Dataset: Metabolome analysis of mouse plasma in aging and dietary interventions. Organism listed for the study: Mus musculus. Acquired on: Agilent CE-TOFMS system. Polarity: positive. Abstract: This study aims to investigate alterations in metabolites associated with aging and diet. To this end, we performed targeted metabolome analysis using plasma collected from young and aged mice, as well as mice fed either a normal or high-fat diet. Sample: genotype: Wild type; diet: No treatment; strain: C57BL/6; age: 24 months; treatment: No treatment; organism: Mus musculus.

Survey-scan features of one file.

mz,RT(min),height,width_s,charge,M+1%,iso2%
66.813,16.34,3.7e3,5,-,-,-
164.985,16.34,2.6e3,45,-,-,-
64.016,16.35,3.0e3,14,-,-,-
65.762,16.37,1.4e4,4,-,-,-
385.291,16.40,2.6e3,25,-,-,-
65.883,16.41,1.1e4,7,-,-,-
135.027,16.42,3.1e3,5,-,-,-
93.050,16.45,3.5e3,57,-,-,-
65.972,16.47,9.2e3,5,-,-,-
66.568,16.47,4.7e3,7,-,-,-
134.060,16.47,3.3e3,5,-,-,-
153.035,16.48,6.1e3,5,-,-,-
317.214,16.48,4.9e3,7,1,19,-
182.033,16.48,3.7e3,95,-,-,-
135.023,16.48,3.5e3,5,-,-,-
84.961,16.48,3.0e3,73,-,-,-
67.276,16.48,2.7e3,7,-,-,-
65.940,16.49,9.7e3,11,-,-,-
116.991,16.49,6.3e3,7,-,-,-
302.198,16.51,5.8e3,6,1,22,-
68.019,16.51,4.2e3,9,-,-,-
65.893,16.52,1.0e4,5,-,-,-
64.980,16.52,2.6e3,14,-,-,-
65.991,16.56,9.0e3,8,-,-,-
67.209,16.58,3.0e3,10,-,-,-
66.399,16.59,5.9e3,5,-,-,-
107.069,16.60,4.4e3,20,-,-,-
66.898,16.60,3.5e3,5,-,-,-
66.936,16.60,3.2e3,7,-,-,-
66.672,16.61,4.2e3,7,-,-,-
377.323,16.61,3.1e3,8,-,-,-
152.130,16.61,3.1e3,1219,-,-,-
425.213,16.62,6.9e3,85,-,-,-
311.254,16.62,4.8e3,151,-,-,-
66.281,16.65,7.7e3,9,-,-,-
116.986,16.65,4.5e3,15,-,-,-
297.239,16.66,3.1e3,8,-,-,-
68.016,16.68,4.4e3,7,-,-,-
83.149,16.68,2.8e3,27,-,-,-
267.229,16.68,2.6e3,43,-,-,-
87.079,16.69,2.7e3,21,-,-,-
66.181,16.70,1.3e4,3,-,-,-
165.059,16.72,5.0e3,5,-,-,-
135.028,16.72,3.0e3,9,-,-,-
66.964,16.75,3.4e3,5,-,-,-
182.038,16.75,2.8e3,7,-,-,-
297.239,16.77,2.9e3,19,-,-,-
67.304,16.77,2.6e3,4,-,-,-
117.092,16.78,9.5e3,508,-,-,-
67.351,16.78,2.6e3,7,-,-,-
55.037,16.79,1.1e4,7,-,-,-
97.171,16.79,8.6e3,135,-,-,-
68.018,16.79,4.5e3,5,-,-,-
182.033,16.81,2.8e3,5,-,-,-
66.992,16.84,3.0e3,3,-,-,-
151.095,16.85,4.2e3,65,-,-,-
377.330,16.85,3.4e3,34,-,-,-
65.968,16.86,9.5e3,6,-,-,-
68.997,16.87,5.8e3,107,-,-,-
152.053,16.88,3.7e3,7,-,-,-
116.991,16.91,5.5e3,13,-,-,-
66.941,16.91,3.4e3,5,-,-,-
169.059,16.92,6.1e3,7,-,-,-
130.051,16.92,5.7e3,7,-,-,-
153.035,16.92,5.6e3,5,-,-,-
315.130,16.92,2.8e3,5,-,-,-
217.045,16.94,3.6e3,5,-,-,-
66.888,16.98,3.5e3,7,-,-,-
67.290,16.98,2.6e3,7,-,-,-
162.995,17.01,3.1e3,7,-,-,-
66.230,17.02,9.0e3,7,-,-,-
64.019,17.02,2.9e3,5,-,-,-
68.076,17.02,2.7e3,8,-,-,-
117.087,17.04,1.0e4,4,-,-,-
425.213,17.04,6.8e3,29,-,-,-
66.945,17.04,3.4e3,5,-,-,-
87.079,17.05,2.8e3,23,-,-,-
66.343,17.06,6.7e3,7,-,-,-
55.037,17.07,1.1e4,16,-,-,-
67.162,17.07,3.5e3,7,-,-,-
66.757,17.08,4.1e3,8,-,-,-
107.073,17.08,3.6e3,7,-,-,-
64.016,17.08,3.2e3,61,-,-,-
66.512,17.09,5.4e3,5,-,-,-
65.789,17.10,1.3e4,6,-,-,-
65.972,17.10,9.4e3,7,-,-,-
162.991,17.10,5.1e3,17,-,-,-
84.963,17.10,2.6e3,14,-,-,-
297.245,17.12,2.6e3,11,-,-,-
97.216,17.14,2.7e3,15,-,-,-
68.018,17.15,4.2e3,15,-,-,-
93.050,17.15,3.1e3,20,-,-,-
107.069,17.17,3.8e3,29,-,-,-
107.073,17.18,3.7e3,33,-,-,-
67.011,17.18,3.2e3,4,-,-,-
66.955,17.20,3.4e3,4,-,-,-
67.030,17.20,3.3e3,4,-,-,-
97.211,17.21,2.7e3,11,-,-,-
104.071,17.23,5.7e3,6,-,-,-
66.502,17.23,5.3e3,7,-,-,-
